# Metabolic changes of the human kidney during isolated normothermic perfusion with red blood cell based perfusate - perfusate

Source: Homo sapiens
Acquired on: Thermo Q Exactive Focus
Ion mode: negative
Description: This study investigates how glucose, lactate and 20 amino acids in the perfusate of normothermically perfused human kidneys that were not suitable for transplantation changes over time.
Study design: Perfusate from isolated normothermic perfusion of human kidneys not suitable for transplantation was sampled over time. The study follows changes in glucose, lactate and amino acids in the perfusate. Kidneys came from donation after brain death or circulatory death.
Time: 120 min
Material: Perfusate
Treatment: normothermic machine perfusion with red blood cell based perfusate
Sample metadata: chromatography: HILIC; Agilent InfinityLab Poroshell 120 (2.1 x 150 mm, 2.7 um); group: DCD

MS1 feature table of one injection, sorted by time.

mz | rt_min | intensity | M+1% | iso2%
82.003 | 12.55 | 1.8e5 | - | -
145.970 | 12.55 | 1.7e5 | - | -
232.965 | 12.55 | 1.7e5 | - | -
448.950 | 12.55 | 1.3e5 | - | -
84.991 | 12.55 | 1.3e5 | - | -
493.994 | 12.55 | 1.2e5 | - | -
88.040 | 12.55 | 1.2e5 | - | -
169.012 | 12.55 | 1.0e5 | - | -
518.972 | 12.55 | 9.1e4 | - | -
127.996 | 12.55 | 8.0e4 | - | -
280.968 | 12.55 | 6.7e4 | - | -
451.984 | 12.55 | 6.5e4 | - | -
413.004 | 12.55 | 5.6e4 | - | -
298.906 | 12.55 | 5.1e4 | - | -
99.033 | 12.55 | 4.3e4 | - | -
510.106 | 12.55 | 2.6e5 | - | -
423.928 | 12.55 | 2.1e5 | - | -
171.027 | 12.55 | 1.2e5 | - | -
503.882 | 12.55 | 1.1e5 | - | -
410.887 | 12.55 | 9.9e4 | - | -
130.087 | 12.55 | 9.4e4 | - | -
624.835 | 12.55 | 8.9e4 | - | -
544.884 | 12.55 | 6.9e4 | - | -
76.979 | 12.55 | 6.7e4 | - | -
672.970 | 12.55 | 6.2e4 | - | -
411.991 | 12.56 | 2.1e5 | - | -
331.000 | 12.56 | 1.5e5 | - | -
614.090 | 12.56 | 1.5e5 | - | -
265.017 | 12.56 | 1.4e5 | - | -
477.970 | 12.56 | 1.1e5 | - | -
658.973 | 12.56 | 8.7e4 | - | -
548.912 | 12.56 | 8.6e4 | - | -
226.028 | 12.56 | 6.7e4 | - | -
592.109 | 12.56 | 6.3e4 | - | -
364.961 | 12.56 | 6.1e4 | - | -
820.997 | 12.56 | 5.4e4 | - | -
516.951 | 12.57 | 2.3e5 | - | -
710.936 | 12.57 | 1.7e5 | - | -
598.954 | 12.57 | 1.5e5 | - | -
260.976 | 12.57 | 1.3e5 | - | -
